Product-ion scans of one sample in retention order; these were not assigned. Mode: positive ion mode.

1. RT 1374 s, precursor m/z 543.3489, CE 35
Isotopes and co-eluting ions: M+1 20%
185.030	35
209.152	21
226.131	176
244.149	699
295.279	79
296.223	24
300.147	25
312.231	48
313.242	131
331.254	999
341.400	26
397.314	67
426.391	26
430.289	30
444.480	48
481.541	29
499.472	26
507.328	37
508.456	78
513.476	86
525.401	997
526.445	95
533.704	23

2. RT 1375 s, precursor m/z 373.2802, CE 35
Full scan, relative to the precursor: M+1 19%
129.006	192
130.001	248
147.004	999
173.043	28
199.048	155
208.957	36
212.979	23
227.062	378
242.094	78
254.104	54
260.183	419
268.197	27
329.257	21
337.338	37
338.322	242
355.189	160
356.145	39
357.374	30
363.839	130

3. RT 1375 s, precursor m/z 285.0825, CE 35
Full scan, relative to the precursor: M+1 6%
153.001	999
187.174	28
255.854	40
261.842	84
263.082	34
267.306	53
268.054	44
275.704	54

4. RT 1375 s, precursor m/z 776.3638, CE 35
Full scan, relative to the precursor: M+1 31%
258.164	23
276.175	34
354.207	42
372.133	30
387.324	42
483.156	45
518.352	161
547.398	26
612.174	27
629.461	23
630.329	51
647.449	67
660.492	28
711.504	33
712.615	33
740.525	52
758.390	999
759.468	26

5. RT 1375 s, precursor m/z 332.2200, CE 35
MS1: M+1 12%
129.007	21
130.149	26
147.054	42
148.052	93
149.920	103
156.076	63
157.006	45
171.079	34
185.028	164
198.163	43
199.137	58
200.187	25
213.058	999
215.141	24
216.208	117
217.033	51
219.182	55
227.041	394
258.023	31
269.269	22
278.934	23
287.767	36
300.116	31
314.186	968
315.214	53
320.139	33
320.812	49
323.006	393

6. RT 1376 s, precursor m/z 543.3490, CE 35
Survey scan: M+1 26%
209.154	40
226.187	242
244.166	652
295.048	47
296.008	30
300.158	38
301.277	28
312.214	35
313.123	99
331.283	999
341.420	40
358.982	31
367.191	21
397.031	31
426.413	22
437.315	26
444.333	44
481.516	28
495.362	27
507.074	44
508.385	93
513.395	73
521.397	41
525.383	892
526.386	63
534.696	34

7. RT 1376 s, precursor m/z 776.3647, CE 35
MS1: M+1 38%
258.172	23
276.239	43
372.162	31
387.334	33
483.352	31
501.178	20
518.333	143
629.439	45
630.373	36
647.322	57
711.532	32
712.566	25
740.380	21
758.365	999

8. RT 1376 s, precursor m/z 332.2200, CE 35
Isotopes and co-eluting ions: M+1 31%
128.952	145
133.078	60
146.992	65
148.004	69
150.083	287
156.094	99
157.145	73
158.099	59
171.185	83
185.123	296
198.096	77
199.114	111
200.210	87
213.012	803
215.202	42
216.217	603
227.016	687
247.890	50
257.208	81
258.028	39
272.334	49
296.174	78
308.859	87
313.224	90
314.287	999
320.299	86
322.843	830
323.777	97

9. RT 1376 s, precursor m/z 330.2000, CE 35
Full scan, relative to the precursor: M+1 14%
99.994	21
129.896	44
146.932	109
156.157	999
183.094	25
186.832	21
201.110	32
202.098	40
211.100	37
212.908	37
214.947	30
217.198	70
241.124	94
243.207	35
267.237	41
284.123	30
285.237	28
306.906	31
312.162	620
313.260	329
320.897	433
321.874	21

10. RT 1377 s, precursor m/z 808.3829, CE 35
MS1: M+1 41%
295.174	29
296.243	52
313.253	97
314.297	43
323.385	30
331.279	207
332.956	26
350.429	33
442.272	198
443.214	36
459.373	77
460.382	82
478.279	274
528.282	48
536.086	38
546.356	999
615.464	25
636.962	24
649.288	28
654.392	29
661.357	52
668.288	26
689.540	76
696.368	26
746.468	105
773.603	86
790.334	489
791.349	212

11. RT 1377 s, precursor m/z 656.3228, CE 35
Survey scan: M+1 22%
226.103	61
323.272	30
345.295	20
355.225	91
356.256	28
394.355	30
422.282	155
423.343	57
442.282	51
443.316	47
452.381	42
460.278	718
461.325	202
523.411	38
533.407	23
534.270	26
551.357	704
552.330	324
557.338	999
558.312	580
621.338	21
638.329	304
639.325	205
640.404	46

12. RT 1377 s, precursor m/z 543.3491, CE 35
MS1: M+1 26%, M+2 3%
185.073	30
213.230	22
226.150	182
227.137	29
244.158	535
295.326	78
296.242	27
312.174	49
313.312	146
331.318	892
341.310	43
373.320	23
385.396	42
397.286	48
426.435	39
430.210	44
444.318	46
454.492	29
507.220	77
508.338	69
513.427	131
525.356	999
526.349	98
535.046	29

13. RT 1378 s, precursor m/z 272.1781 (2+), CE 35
185.037	151
213.090	483
263.140	186
331.242	999
358.674	23
359.427	28
444.324	115

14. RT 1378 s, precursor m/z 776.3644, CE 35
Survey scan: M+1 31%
258.103	30
276.160	51
354.054	38
372.232	41
387.287	39
405.227	20
483.337	33
501.259	22
518.433	150
547.323	31
612.438	23
629.853	42
647.337	69
660.369	28
711.425	70
712.569	29
740.436	25
757.803	64
758.495	999

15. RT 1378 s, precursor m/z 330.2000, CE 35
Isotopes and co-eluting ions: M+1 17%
129.945	49
147.070	118
156.150	999
199.118	32
201.086	27
211.034	24
217.157	59
222.995	27
241.169	76
243.160	54
267.301	45
284.166	64
285.090	50
293.782	54
295.223	55
312.185	723
313.315	321
320.757	198

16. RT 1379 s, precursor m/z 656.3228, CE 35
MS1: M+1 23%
226.132	77
323.250	30
345.258	22
355.212	87
356.362	31
394.332	28
422.294	145
423.277	60
442.288	47
443.284	64
452.330	48
460.284	696
461.280	223
523.368	38
533.331	20
551.386	720
552.463	307
557.392	999
558.360	491
620.335	21
621.510	23
638.368	228
639.409	166
640.393	41

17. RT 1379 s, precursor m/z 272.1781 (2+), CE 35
156.085	25
185.103	188
213.002	469
263.111	144
331.241	999
359.310	62
444.322	122

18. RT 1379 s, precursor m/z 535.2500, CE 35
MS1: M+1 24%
227.066	45
244.131	999
261.269	22
297.186	28
315.082	39
372.165	26
389.203	50
398.316	39
415.200	27
416.305	64
474.434	27
482.325	24
499.291	74
500.343	37
516.253	72
517.262	231
518.304	85
526.116	69

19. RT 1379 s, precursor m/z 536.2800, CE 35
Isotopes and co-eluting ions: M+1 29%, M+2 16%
157.052	37
217.150	51
227.124	41
244.171	999
245.206	204
261.223	61
275.214	340
292.215	140
303.149	394
315.071	52
320.219	315
380.255	132
389.127	58
398.331	45
399.320	58
416.329	59
417.253	79
435.407	288
457.298	198
474.377	932
492.352	204
499.246	130
500.288	110
501.316	73
517.287	296
518.384	686
519.380	672
527.246	48

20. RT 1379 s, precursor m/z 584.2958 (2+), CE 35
240.030	38
244.208	41
258.095	42
327.337	42
373.913	47
382.609	157
387.016	63
391.327	263
391.947	62
400.317	57
448.969	76
462.999	221
511.524	208
520.664	348
554.637	55
560.359	51
562.092	180
565.549	38
566.343	78
567.118	85
575.835	999
576.473	286
636.433	336
637.444	80
747.427	47
764.523	46
768.424	68
893.627	44

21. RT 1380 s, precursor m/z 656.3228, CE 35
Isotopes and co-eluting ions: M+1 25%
226.108	61
323.338	28
355.204	83
394.228	30
422.370	136
423.397	36
442.299	45
443.290	41
452.339	32
460.263	741
461.325	158
523.346	43
534.333	25
551.370	777
552.398	234
557.331	999
558.323	363
620.436	22
621.379	20
638.332	266
639.346	138
640.456	25

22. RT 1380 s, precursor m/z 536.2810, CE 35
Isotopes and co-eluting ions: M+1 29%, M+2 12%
217.165	33
244.138	999
245.206	153
261.026	51
275.207	259
292.195	75
297.024	29
303.140	211
315.193	43
320.191	166
362.283	39
371.277	32
380.211	86
389.019	57
398.183	28
399.192	42
416.259	28
417.345	42
435.260	205
457.344	95
474.411	630
492.439	93
499.262	101
500.299	65
501.454	32
517.240	168
518.396	438
519.370	363

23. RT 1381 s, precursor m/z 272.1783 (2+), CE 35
156.184	20
185.061	178
213.022	471
263.156	194
331.182	999
359.243	39
430.355	22
444.426	119

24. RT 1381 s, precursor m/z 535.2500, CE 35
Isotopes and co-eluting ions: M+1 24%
227.117	34
244.146	999
315.070	37
372.313	23
389.216	43
398.215	25
416.220	45
499.282	72
500.318	46
516.373	61
517.303	150
518.331	99
525.907	47

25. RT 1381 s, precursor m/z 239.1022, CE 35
182.021	490
193.038	999
220.955	390

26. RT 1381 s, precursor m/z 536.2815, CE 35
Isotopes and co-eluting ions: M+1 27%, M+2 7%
227.230	29
244.138	999
245.178	129
261.217	48
275.252	167
292.301	83
297.182	38
303.119	255
315.068	52
320.254	209
380.286	99
389.144	47
398.240	35
399.305	30
416.278	55
417.224	65
435.465	207
456.904	34
457.510	88
474.377	686
492.378	107
499.285	75
500.253	83
501.297	34
517.236	155
518.326	417
519.304	441
526.570	31

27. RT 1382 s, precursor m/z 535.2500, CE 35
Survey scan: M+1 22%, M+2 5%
227.155	23
244.095	999
297.054	41
315.222	38
372.226	31
389.103	34
398.133	40
416.252	41
474.302	22
499.264	89
500.273	45
516.236	52
517.314	156
518.320	60
525.654	23
526.324	24

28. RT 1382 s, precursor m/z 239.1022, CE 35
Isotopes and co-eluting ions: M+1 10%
182.019	515
193.016	999
220.956	399

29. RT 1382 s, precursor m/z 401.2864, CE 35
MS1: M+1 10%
157.174	20
158.098	36
175.002	697
199.056	117
227.087	177
271.229	69
288.247	49
299.160	21
322.246	22
348.244	32
359.363	21
366.307	999
383.298	136
384.306	443
391.702	34
392.392	28

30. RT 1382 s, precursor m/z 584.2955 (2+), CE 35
258.232	56
382.616	169
387.317	89
391.459	353
400.416	41
448.801	62
454.963	54
455.818	47
462.785	164
463.402	97
502.386	62
511.651	224
520.579	460
560.361	42
562.023	173
563.508	36
565.340	50
566.506	163
567.635	55
575.787	999
576.419	402
636.474	391
637.400	89
747.609	51
768.520	71
893.539	52
907.393	48
924.638	37

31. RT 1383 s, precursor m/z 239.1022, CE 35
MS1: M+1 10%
181.978	510
193.032	999
220.937	398

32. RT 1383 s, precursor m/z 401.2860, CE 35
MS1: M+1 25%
130.075	27
158.090	46
175.054	824
199.157	122
227.009	205
231.109	22
244.059	43
271.099	85
288.354	31
298.133	27
355.435	21
366.317	999
367.397	34
378.120	23
383.241	219
384.326	545
389.218	23
391.948	77
392.806	61

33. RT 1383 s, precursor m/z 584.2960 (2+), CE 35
240.088	42
258.224	24
369.250	32
373.874	40
382.564	148
383.413	30
391.351	201
391.968	36
400.371	50
448.903	32
462.965	190
490.672	28
502.307	30
511.576	144
520.563	249
560.912	28
561.946	89
565.279	25
566.488	111
567.428	25
574.392	44
575.968	999
636.454	229
637.429	75
747.514	36
764.532	64
768.517	40
907.465	37

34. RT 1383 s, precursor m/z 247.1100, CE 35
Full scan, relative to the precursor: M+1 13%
85.989	33
116.043	101
133.143	76
147.931	93
149.935	462
153.072	116
172.054	33
181.212	20
182.952	83
186.820	42
199.063	164
201.120	769
208.773	24
211.010	130
218.812	28
229.034	999
230.113	131
237.927	132

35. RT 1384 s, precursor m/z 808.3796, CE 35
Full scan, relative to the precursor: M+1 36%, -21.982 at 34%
313.243	48
331.113	112
332.147	37
333.117	97
350.160	35
442.230	62
443.449	28
460.273	103
478.380	235
529.545	35
546.405	999
557.227	53
575.429	27
608.303	32
615.295	50
661.312	100
671.419	55
689.357	145
707.207	42
721.327	35
746.505	68
750.222	30
772.450	69
773.513	110
787.606	33
789.411	61
790.507	494
791.572	265

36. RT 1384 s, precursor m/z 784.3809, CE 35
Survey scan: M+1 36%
323.277	33
355.224	60
422.322	77
424.425	23
442.288	44
452.298	126
523.343	67
533.325	61
551.351	428
553.378	21
570.376	62
571.381	50
588.337	663
620.444	228
638.377	390
667.426	25
685.438	999
749.540	30
766.469	288
767.471	177

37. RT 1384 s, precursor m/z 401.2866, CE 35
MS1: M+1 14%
157.134	24
158.092	37
175.054	668
199.145	104
227.092	158
252.208	24
269.316	30
271.174	54
288.273	57
365.399	39
366.332	999
367.117	31
383.390	172
384.400	427
392.014	98

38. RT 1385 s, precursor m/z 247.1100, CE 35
116.060	112
129.134	21
132.000	30
133.061	35
147.069	37
148.164	58
150.033	466
153.112	147
181.122	29
187.082	25
190.026	27
199.088	242
201.075	791
210.924	191
211.903	37
214.164	20
217.123	22
219.256	32
228.092	114
229.080	999
229.999	133
237.989	192
241.201	38

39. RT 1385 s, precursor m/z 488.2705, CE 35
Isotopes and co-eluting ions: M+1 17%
146.993	240
211.181	44
228.888	217
242.125	72
246.093	43
258.226	44
260.086	999
261.317	44
262.209	47
285.189	47
318.153	206
324.231	101
341.187	173
342.167	477
355.206	47
356.361	65
369.183	64
375.298	55
383.393	44
387.464	58
426.473	59
452.410	110
453.362	75
469.819	452
470.440	700
471.429	235
479.070	117
479.949	90

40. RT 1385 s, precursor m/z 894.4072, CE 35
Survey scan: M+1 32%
376.247	95
464.368	46
486.281	200
487.377	248
504.328	159
519.397	46
535.548	20
573.358	39
601.330	123
602.371	103
619.354	987
646.250	20
664.526	21
665.393	20
680.456	44
682.438	190
703.935	27
721.043	28
739.404	316
747.452	37
757.413	524
761.493	38
842.468	26
858.412	146
859.526	53
876.511	999
877.498	162

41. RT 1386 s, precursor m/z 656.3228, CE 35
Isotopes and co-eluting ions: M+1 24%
226.112	39
323.311	23
355.270	70
394.334	25
422.267	134
442.215	31
443.271	33
452.356	46
460.258	591
523.478	42
533.252	26
534.379	22
551.346	684
557.360	999
620.431	23
638.381	239
639.446	53

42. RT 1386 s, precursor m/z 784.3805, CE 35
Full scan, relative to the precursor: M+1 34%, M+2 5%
323.292	26
355.188	60
394.377	20
422.273	68
442.275	50
452.283	136
523.434	84
533.378	54
539.313	26
551.367	459
553.195	26
570.399	51
571.444	27
588.341	730
610.507	26
620.354	226
638.376	348
667.447	37
685.375	999
739.420	20
748.402	23
749.513	27
765.619	23
766.435	331
767.435	144

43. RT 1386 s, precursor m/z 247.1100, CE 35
85.962	59
115.953	55
129.142	23
132.130	36
147.979	26
150.052	415
153.075	112
158.157	21
187.092	48
190.158	66
199.132	287
201.130	827
210.869	181
212.030	78
228.217	239
229.028	999
230.081	97
238.210	103

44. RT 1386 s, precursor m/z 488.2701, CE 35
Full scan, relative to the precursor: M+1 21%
146.997	204
228.990	149
242.170	111
243.213	56
244.019	49
246.208	68
259.225	55
260.168	867
261.283	47
275.131	72
313.335	43
318.276	165
324.168	96
341.223	342
342.217	480
369.382	106
374.290	90
375.299	48
387.365	75
426.452	86
444.320	84
452.501	211
453.346	128
469.435	225
470.354	999
471.452	341
478.926	242
479.727	51

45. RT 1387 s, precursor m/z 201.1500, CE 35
85.976	407
175.157	999
191.960	75

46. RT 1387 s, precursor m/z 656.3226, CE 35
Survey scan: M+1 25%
226.171	40
323.222	23
355.207	77
394.250	26
422.359	127
442.247	50
443.283	39
452.354	50
460.263	587
523.349	49
539.404	23
551.330	653
557.344	999
638.332	239
639.405	55

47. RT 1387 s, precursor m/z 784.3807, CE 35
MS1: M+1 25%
323.256	42
355.219	45
422.335	77
442.196	56
452.333	115
523.382	83
533.266	63
539.380	25
551.393	449
553.391	28
570.374	74
571.403	37
588.352	715
610.457	23
620.354	217
638.372	356
667.396	21
685.411	999
748.325	26
749.419	38
766.382	345
767.511	162

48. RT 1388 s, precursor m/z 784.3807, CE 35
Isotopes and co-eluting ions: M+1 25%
323.295	41
355.352	76
394.366	30
422.265	98
442.222	93
452.282	125
453.306	31
523.492	59
524.530	30
533.441	67
551.322	527
552.353	200
570.336	87
571.336	71
588.342	885
589.410	279
610.334	35
620.376	238
621.408	105
638.393	424
639.385	151
667.350	31
685.430	999
686.387	450
749.457	42
766.430	373
767.384	351
768.343	93

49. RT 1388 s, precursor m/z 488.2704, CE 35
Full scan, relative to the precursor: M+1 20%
146.960	237
229.092	134
243.073	41
245.060	32
247.169	36
260.206	999
284.699	37
318.100	581
324.183	169
341.222	92
342.137	452
352.250	63
359.269	33
369.328	85
374.270	42
375.284	56
400.217	36
413.480	47
426.321	84
432.356	37
438.907	32
444.532	37
451.550	65
452.364	177
453.313	37
470.187	832
471.416	233
478.773	163

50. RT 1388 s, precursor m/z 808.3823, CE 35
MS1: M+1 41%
295.081	33
313.356	43
331.141	239
333.189	85
350.118	120
442.188	96
443.266	80
445.410	42
459.304	100
460.342	285
478.260	318
546.341	813
643.456	45
661.603	163
672.594	94
688.728	31
689.545	114
692.426	52
707.103	49
729.162	135
742.495	32
745.562	32
746.470	140
764.333	32
772.666	67
773.484	88
790.358	999
791.398	421

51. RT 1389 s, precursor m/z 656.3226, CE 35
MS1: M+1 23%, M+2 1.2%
226.060	51
323.290	26
355.293	63
394.373	39
422.364	107
442.235	52
443.296	36
452.273	45
460.349	551
523.383	25
533.344	20
551.324	628
557.420	999
620.460	24
638.314	211
639.374	42

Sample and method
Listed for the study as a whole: food metagenome, blank sample
Mass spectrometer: LTQ-FT (Thermo Fisher Scientific)
Run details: organism: food metagenome; food: Natto
Project: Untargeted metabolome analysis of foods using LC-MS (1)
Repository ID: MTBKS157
